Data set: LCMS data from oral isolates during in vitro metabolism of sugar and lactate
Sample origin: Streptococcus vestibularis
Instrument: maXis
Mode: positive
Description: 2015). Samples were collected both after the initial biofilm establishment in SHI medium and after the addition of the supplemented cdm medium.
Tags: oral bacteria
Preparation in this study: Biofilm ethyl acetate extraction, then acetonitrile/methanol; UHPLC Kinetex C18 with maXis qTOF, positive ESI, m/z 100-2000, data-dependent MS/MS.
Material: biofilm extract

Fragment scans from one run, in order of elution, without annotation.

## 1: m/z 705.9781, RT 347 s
m/z	intensidade (%)
273.960	14.1
296.876	13.0
327.135	16.0
332.081	13.0
337.100	10.9
344.224	13.4
349.178	13.0
388.883	15.3
388.942	14.9
391.005	12.5
415.939	13.2
455.885	13.2
495.224	11.3
496.385	14.6
518.522	17.7
531.440	11.6
550.945	14.6
568.184	11.1
601.940	11.1
610.412	16.0
621.119	11.1
626.507	11.6
644.009	100.0
645.007	15.8
645.015	28.8
646.010	26.0
686.188	13.9
704.207	15.6

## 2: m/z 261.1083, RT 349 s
m/z	intensidade (%)
98.970	7.5
101.951	18.1
118.030	8.5
131.093	8.2
132.899	5.8
136.935	8.5
145.100	10.6
162.943	7.0
174.965	8.3
177.947	9.4
180.941	6.1
192.939	7.7
201.093	6.4
202.099	8.2
208.992	11.0
212.129	9.0
214.023	8.5
219.142	8.3
221.992	7.7
228.145	11.4
235.893	8.0
237.961	8.3
240.023	6.1
240.921	6.7
246.076	10.2
251.128	9.9
254.955	8.5
261.111	100.0

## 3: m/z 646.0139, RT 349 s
m/z	intensidade (%)
183.118	2.6
274.936	2.8
292.980	2.5
311.158	2.6
366.949	2.9
377.929	2.4
379.874	3.4
391.159	2.4
396.435	2.6
398.952	2.9
431.217	2.6
455.860	2.6
465.402	2.7
484.152	2.8
488.493	2.7
500.130	2.6
501.992	3.0
518.572	4.7
519.143	2.7
519.996	2.7
529.149	2.5
531.028	2.4
531.138	6.6
559.122	3.2
589.192	2.8
590.134	2.7
591.159	6.8
644.010	100.0

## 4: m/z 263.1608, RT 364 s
m/z	intensidade (%)
101.953	25.4
111.044	22.0
112.896	17.2
119.083	18.1
136.089	10.8
143.937	30.6
145.059	22.0
154.939	19.4
162.897	22.0
178.906	30.6
180.938	9.9
191.020	19.0
192.981	29.3
193.003	28.0
197.077	25.0
197.972	22.0
199.030	30.6
203.951	19.0
219.853	18.5
221.109	18.1
221.180	11.6
223.917	13.8
261.116	13.4
263.163	100.0

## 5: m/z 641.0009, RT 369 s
m/z	intensidade (%)
234.078	64.4
281.065	48.7
292.108	44.3
301.842	53.0
321.886	42.6
321.986	46.9
326.998	51.3
335.036	38.3
347.003	41.7
361.003	38.3
377.859	40.9
379.211	38.3
386.133	53.0
431.006	49.6
441.213	44.3
461.012	51.3
471.411	52.2
478.110	44.3
505.418	100.0
510.900	43.5
516.475	60.9
516.665	42.6
519.918	44.3
555.321	60.0
556.926	41.7
571.986	40.9
577.951	50.4
600.077	60.0

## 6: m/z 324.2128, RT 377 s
m/z	intensidade (%)
128.912	4.1
142.972	5.4
159.134	5.1
160.039	8.0
167.914	7.0
179.104	5.1
182.016	7.9
182.970	5.7
200.921	6.4
202.963	6.5
203.939	4.3
205.038	8.6
235.075	6.6
255.003	6.6
257.079	6.9
261.190	5.9
262.922	5.5
266.115	7.3
277.098	5.1
280.941	4.0
281.993	3.4
285.274	15.7
303.284	7.3
303.968	4.0
308.125	6.3
311.042	7.0
320.086	6.0
324.213	100.0

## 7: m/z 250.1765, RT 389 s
m/z	intensidade (%)
99.984	9.1
103.056	4.9
122.969	8.7
137.098	7.2
167.947	10.5
176.926	12.8
179.954	14.0
179.976	14.0
180.946	12.2
206.025	10.3
207.135	11.3
209.923	9.5
211.029	13.8
211.923	14.4
211.969	12.2
215.107	8.0
233.081	9.5
237.096	9.1
239.976	10.7
250.176	100.0

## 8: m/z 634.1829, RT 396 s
m/z	intensidade (%)
158.964	9.9
165.043	9.9
212.967	12.9
255.111	11.0
270.895	11.5
301.185	14.3
328.983	14.0
361.301	13.4
362.032	11.0
395.924	10.2
479.888	11.5
500.246	10.2
509.655	12.5
511.377	10.2
518.144	19.4
519.138	10.1
531.169	11.7
546.141	11.0
548.076	10.1
548.500	12.5
550.931	10.4
559.484	11.0
575.171	19.7
576.178	15.5
584.390	11.7
597.880	10.4
632.177	19.4
634.181	100.0

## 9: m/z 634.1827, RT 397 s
m/z	intensidade (%)
222.894	18.3
275.854	13.3
294.156	12.5
318.926	13.5
350.858	13.7
363.920	12.0
405.061	13.3
412.169	17.3
438.871	11.8
450.179	13.0
457.004	12.3
472.134	12.3
475.503	13.5
490.831	15.4
504.327	17.1
517.928	11.8
518.136	15.2
519.134	13.3
543.501	14.0
549.157	12.5
558.501	14.0
574.163	18.6
575.166	52.3
576.176	29.2
590.148	20.7
622.034	22.4
632.163	24.3
634.184	100.0

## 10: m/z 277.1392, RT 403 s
m/z	intensidade (%)
109.101	10.2
112.997	12.2
121.105	12.5
129.965	9.0
134.947	13.0
157.971	13.5
160.032	9.4
162.994	9.8
167.916	12.0
179.178	11.2
179.976	12.5
192.083	11.4
192.906	14.7
194.882	10.0
194.934	24.1
201.048	18.1
204.995	15.3
220.066	7.6
229.989	8.8
230.850	12.9
230.953	13.7
235.967	8.0
241.935	9.0
251.081	12.9
255.954	10.0
266.920	8.4
275.160	12.5
277.139	100.0

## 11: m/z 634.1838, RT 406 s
m/z	intensidade (%)
129.100	6.8
398.042	7.4
432.036	7.6
443.964	6.7
465.905	7.6
496.309	6.8
497.965	7.4
504.224	7.7
518.141	10.3
519.132	9.0
531.139	10.3
532.140	8.2
533.640	8.5
559.861	7.6
560.888	6.5
573.159	11.4
574.030	7.1
575.170	29.3
576.168	22.9
577.189	9.8
579.435	7.2
590.168	11.6
591.175	10.0
617.162	10.7
619.150	10.0
620.192	6.7
632.176	44.0
634.187	100.0

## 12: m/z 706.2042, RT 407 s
m/z	intensidade (%)
164.029	15.9
241.057	17.1
260.971	15.6
269.002	17.4
298.050	16.8
422.868	15.0
473.916	15.6
476.528	17.4
483.859	14.7
487.948	18.3
531.449	15.3
534.808	15.3
597.890	15.0
613.209	16.5
615.858	15.9
616.186	22.5
616.223	16.8
617.180	28.1
618.179	25.1
622.131	17.7
632.157	14.7
644.009	100.0
645.013	34.1
662.158	17.4
664.846	15.9
670.055	17.7
677.975	20.4
706.197	42.8
